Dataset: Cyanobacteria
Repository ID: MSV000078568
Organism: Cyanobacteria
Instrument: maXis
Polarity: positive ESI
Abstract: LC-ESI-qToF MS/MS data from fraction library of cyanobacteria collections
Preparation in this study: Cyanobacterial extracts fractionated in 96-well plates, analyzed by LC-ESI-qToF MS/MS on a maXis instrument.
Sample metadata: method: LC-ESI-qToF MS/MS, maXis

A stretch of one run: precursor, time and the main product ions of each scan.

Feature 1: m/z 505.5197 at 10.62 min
strong (>30%): 158.9570 182.8889 184.8867 243.1209 252.8767 256.2625 265.9682 320.8577 322.8676 346.7834 347.7797 354.0745 359.8050 371.1573 381.1986 389.8567 393.8730 402.1597 417.2296 437.2299 439.1531 442.3047 449.7909 455.4648 463.2796 473.7131 494.8756 496.3112 502.3301 502.5024 503.2876
medium (5-30%): 388.8495 503.4808

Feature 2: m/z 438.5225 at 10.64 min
strong (>30%): 133.0850 203.0878 214.2508 215.2539 227.2034 245.0300 281.7730 304.9767 371.1661 372.1801 395.3239 406.2169 409.4767 424.1118 436.4784 436.8508

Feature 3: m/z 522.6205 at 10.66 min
strong (>30%): 184.8862 226.9476 252.8745 270.3138 320.8659 386.8507 388.8553 413.8831 453.1706 519.4763 520.4750 520.5847
medium (5-30%): 520.2695 520.3322

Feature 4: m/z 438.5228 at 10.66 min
strong (>30%): 129.9878 184.8922 186.8836 214.2489 223.9248 242.2850 277.0959 288.9143 299.7757 320.8686 342.3838 388.2573 397.3256 436.2653
medium (5-30%): 371.1642

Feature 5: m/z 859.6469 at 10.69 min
strong (>30%): 441.2973 442.2964
medium (5-30%): 158.9653 180.0874 226.9484 238.9561 252.1189 252.8825 257.1075 284.8221 298.1206 318.8824 318.9926 320.8651 362.9116 364.1908 388.8484 399.1408 400.2749 427.2912 430.9139 432.8426 438.5057 439.4920 440.5201 454.1840 508.5491 522.5975 566.8861 583.8671 595.4763 665.7299 728.7926 790.4720 855.8180 857.5248

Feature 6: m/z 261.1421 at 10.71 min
strong (>30%): 215.0849 259.0198 259.1159 259.1445

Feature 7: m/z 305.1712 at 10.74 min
strong (>30%): 151.1000 216.8957 238.8947 303.1042 303.1409

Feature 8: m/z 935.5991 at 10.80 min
strong (>30%): 227.0071 521.6243 931.7596 932.7618 933.7702
medium (5-30%): 116.1004 161.1623 187.0042 242.1748 252.1950 320.9424 352.3450 358.3799 360.4214 364.2825 376.4122 379.2782 431.0193 441.4045 457.3206 465.3434 506.3766 522.7261 579.4027 607.4061 638.4323 660.9653 681.5860 684.5623 839.0314 864.7076 865.7255 898.7524 902.7885 914.7607 933.8696

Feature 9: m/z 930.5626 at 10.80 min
strong (>30%): 227.0079 270.2526 370.3630 431.0262 432.7610 456.9511 572.4434 630.4470 681.5834 774.6573 775.6753 796.9900 864.7119 876.7536 896.7584 897.7530 898.7435 914.7645 915.7590
medium (5-30%): 175.1874 220.0928 265.1598 297.1619 314.2310 358.4364 379.2641 403.0327 420.8889 503.3609 543.3872 728.9785 809.0512 899.7626 908.7587 912.7281 915.7983

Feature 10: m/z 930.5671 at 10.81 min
strong (>30%): 227.0093 320.9424 337.2302 352.3532 363.0179 477.3802 534.3611 534.3942 572.4360 596.4193 606.4061 628.4562 660.9609 681.5625 864.7072 866.7144 888.7302 896.7418 897.7456 898.7515 914.7561 915.7638 916.7628 917.7637 928.7278
medium (5-30%): 242.9872 262.1702 343.0525 351.3830 494.3684 499.0264 551.3763 579.3972 630.4760 890.7276 912.7340

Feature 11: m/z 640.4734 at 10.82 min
strong (>30%): 158.9989 227.0085 228.0121 230.9883 243.2417 264.3050 316.2632 369.3377 405.0297 420.9503 422.9907 439.2630 441.4171 447.0009 508.2957 520.7164 553.4467 561.6436 569.4780 570.4592 598.5739 619.0292 629.6279 632.8185 633.1490 637.5637 637.6964 637.9111 638.1299 638.6246 638.7162

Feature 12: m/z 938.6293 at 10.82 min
strong (>30%): 376.4191 522.7248 934.7705 935.7873 936.7829
medium (5-30%): 161.1371 184.1446 200.1804 227.0100 293.3600 294.3520 299.2374 326.2713 348.4162 363.0171 377.4143 429.2900 441.4045 476.4947 508.5426 521.6190 522.6196 534.3562 534.3886 535.3997 579.3973 596.4271 599.4167 608.4179 866.7089 898.7437 900.7446 916.7635 917.7567 918.7834 920.8113

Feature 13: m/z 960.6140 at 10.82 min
strong (>30%): 159.0041 300.7137 321.2257 339.2351 431.0136 470.0154 504.3542 594.3737 601.3823 653.4256 654.4332 678.4408 890.0030 913.7944 916.7865 919.7853 924.8170 930.7869 956.7608 957.7626 958.7585 960.6251
medium (5-30%): 128.9899 160.0081 216.9829 301.2904 337.2339 442.4213 467.3135 522.7194 538.0363 605.5338 862.6976 883.7846 917.7620 939.7050

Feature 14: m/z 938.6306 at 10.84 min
strong (>30%): 226.9496 376.3190 522.5973 867.4861 898.5198 916.5229 917.5236 934.5380 935.5424 936.5527
medium (5-30%): 116.0691 124.0748 184.0956 224.0460 242.9192 244.1295 299.1579 326.1935 348.3210 377.3222 429.1869 457.1714 476.3748 521.4933 523.5988 572.2941 574.2912 576.2543 638.2719 866.4881 899.5300 900.5268 902.5750 918.5388 920.5740 922.5554

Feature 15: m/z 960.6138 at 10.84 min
strong (>30%): 956.5228 957.5182 958.5215
medium (5-30%): 158.9605 197.9733 226.9508 276.1586 321.1439 326.0690 337.1335 388.8569 395.1798 405.2588 423.2066 424.0627 430.9169 430.9473 476.2549 505.2544 634.2682 652.2757 653.2646 654.2629 678.2782 844.5753 876.5248 880.5587 888.4802 916.5422 917.5126 919.5526 924.5917 925.5955 926.5726 942.5851 958.7249

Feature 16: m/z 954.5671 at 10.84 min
strong (>30%): 651.2631 653.2628
medium (5-30%): 142.1048 163.1498 226.9498 251.1081 270.9837 317.1072 339.1479 362.9250 438.5038 468.1674 517.8448 531.2593 534.2850 535.4708 557.1985 563.4760 578.2483 579.2130 633.2514 633.3212 652.2657 653.0692 654.2656 668.3036 677.4572 684.3748 787.8369 884.2227 912.4894 918.5413 919.5389 920.5768 924.5746 935.8033

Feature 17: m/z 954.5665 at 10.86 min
strong (>30%): 651.2658 652.2673 918.5452
medium (5-30%): 216.9246 226.9481 295.0627 366.8957 409.1588 432.9288 441.3009 465.1967 495.5535 509.7024 522.5957 523.6039 542.2248 546.2643 577.1962 580.2173 595.1936 607.2461 653.2629 654.2612 660.2541 671.2864 708.4251 846.4855 874.5237 875.5118 901.5172 907.3350 910.5015 912.4801 919.5395 920.5313 946.9849

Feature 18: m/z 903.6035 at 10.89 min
strong (>30%): 226.9498 591.2546 883.5442 901.5592
medium (5-30%): 147.0800 152.1066 158.9660 200.1232 286.0248 292.9667 317.8727 362.9208 388.8476 395.3867 430.9134 460.2296 472.8984 477.2527 493.7819 504.2566 531.2308 534.2449 547.2631 559.2238 564.4988 566.8773 593.2453 593.2723 634.8731 661.2988 702.8577 770.8481 851.4995 884.5338 885.5298 900.4639

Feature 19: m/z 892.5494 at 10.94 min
strong (>30%): 158.9606 226.9521 243.0648 301.0754 359.1971 362.9223 430.9039 494.5804 543.4203 564.1019 577.1905 586.5715 662.8807 760.7331 823.5603 826.5159 851.4714 888.5654 889.5696
medium (5-30%): 132.9862 234.9603 289.1300 296.1264 330.8444 348.9360 349.2074 456.3080 505.7551 508.2243 566.9227 644.3849 757.6571 850.4612 860.7831 880.9756 890.6362

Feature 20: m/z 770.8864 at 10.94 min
strong (>30%): 226.9511 362.9246 634.8772
medium (5-30%): 158.9612 235.1617 253.7578 296.3285 324.9842 339.2120 352.8132 363.9200 373.3084 396.2065 415.2598 420.3368 427.2405 430.9107 431.9154 438.5159 461.4004 494.5608 498.9025 540.8715 570.0119 601.3898 635.8788 636.8992 672.2964 702.6185 702.8762 706.3349 751.3810 752.3743 763.2938 768.5777 768.8796

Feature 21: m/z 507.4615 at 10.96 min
strong (>30%): 226.9447 284.2867 306.8916 437.2260 439.1465 441.1696 441.2941 459.2146 497.3165 504.5119 505.3396 505.4375 505.5400
medium (5-30%): 146.0845 184.8891 195.1147 218.9275 232.1311 250.1841 263.7971 268.1367 270.3214 350.3866 371.1589 414.7804 448.0225 468.9672 470.3129 491.5369 496.1721 500.3437 500.4372 504.2814

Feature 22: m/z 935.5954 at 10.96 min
strong (>30%): 226.9500 362.9230 465.2297 503.2450 504.2411 534.2577 535.2623 551.2537 579.2557 580.2610 638.2699 932.5228 933.5586
medium (5-30%): 184.0961 376.3081 430.9021 452.2245 466.2191 478.2635 503.2863 519.2286 522.2729 522.5885 551.2184 553.2540 565.2571 585.2598 621.2643 623.2742 626.2611 668.2626 708.2996 813.5197 834.4750 902.5496 915.5197

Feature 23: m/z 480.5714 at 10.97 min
strong (>30%): 106.9479 155.1454 177.1128 199.1976 209.0382 218.0979 226.9448 242.2798 257.0396 257.3013 264.2692 293.1808 343.1264 363.3575 411.2009 435.3489 436.8826 441.1236 441.2953 442.2955 442.3534 442.7344 444.0881 446.2675 449.4180 450.3932 453.4098 463.4879 464.7099 477.3268 478.2882

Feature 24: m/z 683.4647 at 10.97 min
strong (>30%): 681.5623
medium (5-30%): 85.8773 113.0530 122.0190 147.1159 158.9597 171.0627 201.1236 215.0897 226.0582 226.9486 229.0123 269.2133 310.2081 311.0079 319.2255 337.0374 354.2044 371.1726 425.3369 442.8726 450.3214 479.0241 520.1646 546.5088 597.5145 600.4225 619.4393 669.3772 672.8753 679.2277 679.5441 680.5570

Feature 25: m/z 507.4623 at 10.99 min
strong (>30%): 107.0076 113.1145 146.0678 162.1037 306.8918 358.2654 373.4194 383.2365 384.2112 433.7478 437.2274 440.1463 441.2946 442.3002 474.3141 474.8214 504.3340 504.8306 505.3313 505.4207

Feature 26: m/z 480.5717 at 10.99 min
strong (>30%): 231.9949 271.3206 441.3030 455.9522 474.8214
medium (5-30%): 209.0297 242.2799 256.2937 291.2316 307.3057 343.2409 360.1628 394.0853 407.3921 440.7143 442.3031 451.4754 457.7900 473.4173 477.3160 477.5098

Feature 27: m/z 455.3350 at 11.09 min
strong (>30%): 135.1131 185.8881 190.9811 216.9243 226.9469 240.0889 251.0984 252.9183 257.1009 271.2719 315.1783 320.1088 320.8679 321.8589 335.1810 371.1658 385.1682 386.1767 405.3506 408.3896 410.1774 413.2992 420.1002 420.4184 422.0156 433.2430 437.3248 452.2885 452.5169 453.1960 453.2755 453.3177 453.3572 453.5219
medium (5-30%): 225.9420 411.2543

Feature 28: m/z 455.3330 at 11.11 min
strong (>30%): 252.8729 320.8592 387.1759 452.5162 453.2928 453.3556 453.5207
medium (5-30%): 164.1171 173.0786 184.8845 185.8805 226.9501 243.1300 259.1474 315.1599 321.8593 324.3640 333.1109 343.1789 352.2789 352.3200 366.1561 385.1629 388.8556 393.2568 398.4283 407.7425 410.3912 415.2936 416.4290 418.0835 419.7455 449.4150 452.2590 453.2267 453.7750

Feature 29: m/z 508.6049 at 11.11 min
strong (>30%): 142.0549 226.9465 236.2374 256.2623 256.3101 271.3343 308.8912 331.1704 365.7943 371.1532 438.2396 439.1524 439.8007 439.9551 441.3014 442.2918 449.8033 465.3206 469.3392 506.3940 506.5490 506.7673
medium (5-30%): 235.1225

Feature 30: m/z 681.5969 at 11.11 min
strong (>30%): 110.0578 134.0925 149.1049 153.0901 158.9623 173.1310 181.0861 201.1636 201.9802 220.1697 226.9094 226.9411 247.8387 267.9778 274.0556 288.2070 310.2826 346.7921 346.9648 362.9299 391.1992 402.1714 430.3068 439.5147 447.9142 523.3164 529.4260 534.2546 596.9178 598.3873 613.3446 626.6044 636.7488 678.4623 679.4576 679.5927

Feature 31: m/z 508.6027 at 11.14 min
strong (>30%): 155.1063 171.0632 179.1454 226.9536 238.2577 251.1491 252.8679 263.8982 265.9669 283.1616 288.1396 306.8977 342.2212 371.1670 374.8678 376.0402 379.1768 433.2309 437.2366 438.2352 439.1453 439.7133 441.1376 441.2998 455.4478 475.3007 477.9417 505.3378 505.8190 506.3069 506.4586 506.5233 506.5631 507.0141

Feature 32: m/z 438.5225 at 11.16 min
strong (>30%): 135.0022 149.0223 164.9903 214.2534 267.2095 322.9640 324.8948 344.2158 371.1601 378.0342 390.9790 394.8966 406.2128 433.3095 435.2755

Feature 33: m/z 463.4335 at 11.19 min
strong (>30%): 158.9609 159.9673 200.9492 226.9498 286.0790 393.2027 460.2887 461.2710
medium (5-30%): 166.1248 261.1281 268.3005 275.1703 323.3540 348.1782 348.8656 460.4394 461.3879

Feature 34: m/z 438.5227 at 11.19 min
strong (>30%): 139.9845 149.0272 186.2145 197.2059 213.2467 214.2513 242.2742 243.2791 251.1491 264.9240 303.0646 371.1584 392.2985 435.3337 436.0859 436.1854 436.3018 436.4140

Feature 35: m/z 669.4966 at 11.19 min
strong (>30%): 158.9636 166.0863 226.9518 272.7065 362.9242 666.4114 667.1000 667.3972
medium (5-30%): 173.1520 231.9772 237.1530 244.1273 283.2617 301.2241 308.2911 311.3013 350.8796 359.8766 375.2455 386.9321 401.9361 431.9121 446.8283 495.3892 514.4941 520.4295 521.5152 544.3583 566.8757 585.2375 590.4828 622.3175 623.3557 626.3456 639.8918 640.4608

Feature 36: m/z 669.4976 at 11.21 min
strong (>30%): 226.9474 362.9293 430.9083 667.4016
medium (5-30%): 136.1099 137.1074 158.9625 243.1776 265.9595 294.9404 311.2923 312.3009 326.1291 360.7029 431.9069 456.2878 463.4107 498.5068 501.0117 521.4636 533.4347 534.9388 620.8519 640.4403 641.3759 653.4561 655.4547 666.4592 666.4986 666.6105 666.9783 667.1139 667.2318 667.4971 667.5540 667.9951

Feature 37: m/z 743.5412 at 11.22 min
strong (>30%): 129.9823 133.9724 147.0821 158.9641 170.0646 199.1021 200.9655 252.8639 257.1098 283.2608 308.1050 333.9534 336.9267 337.8564 342.9532 401.9189 404.9050 420.8011 430.9133 437.1878 454.3596 469.9195 522.5823 598.5074 620.8717 631.3766 632.3632 641.5020 646.1227 681.5068 704.4858 709.8896 729.1242 738.3430 739.7877 741.4584

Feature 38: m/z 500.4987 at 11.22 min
strong (>30%): 158.9606 226.9493 427.4283 463.4450
medium (5-30%): 97.0979 109.0992 111.1132 111.1376 135.1171 139.1518 144.1329 149.1287 178.0331 214.1887 227.2057 294.9387 320.8552 325.2957 345.3552 351.3149 362.9253 371.3797 388.8552 419.4207 421.4041 428.4231 428.4622 445.4395 446.4356 464.4500 481.4607 494.9582 497.3077 497.5596 497.5756 498.5670

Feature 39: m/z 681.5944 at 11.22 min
strong (>30%): 147.0001 158.9613 162.9383 180.9850 210.0668 226.9521 263.1252 277.1773 297.2845 365.3292 400.2886 405.1213 430.8963 446.8817 495.0777 495.5694 517.0056 533.0486 540.3290 587.3127 611.5194 613.3387 614.4464 621.4620 623.4233 634.8632 650.4019 678.2737 678.4696 679.4321 679.4736 679.5388

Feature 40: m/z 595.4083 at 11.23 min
strong (>30%): 497.2719
medium (5-30%): 141.0458 145.1119 158.9628 184.8851 197.9719 226.9486 233.1542 252.8685 253.8777 256.2266 268.2508 269.3211 283.2642 311.2958 320.8657 346.7859 352.8386 362.9268 388.8495 441.2060 442.2173 456.8338 492.5419 498.2827 499.2881 503.2551 525.3002 528.3262 553.3321 570.0534 592.4156 592.5503 593.2701 593.4991 593.5659
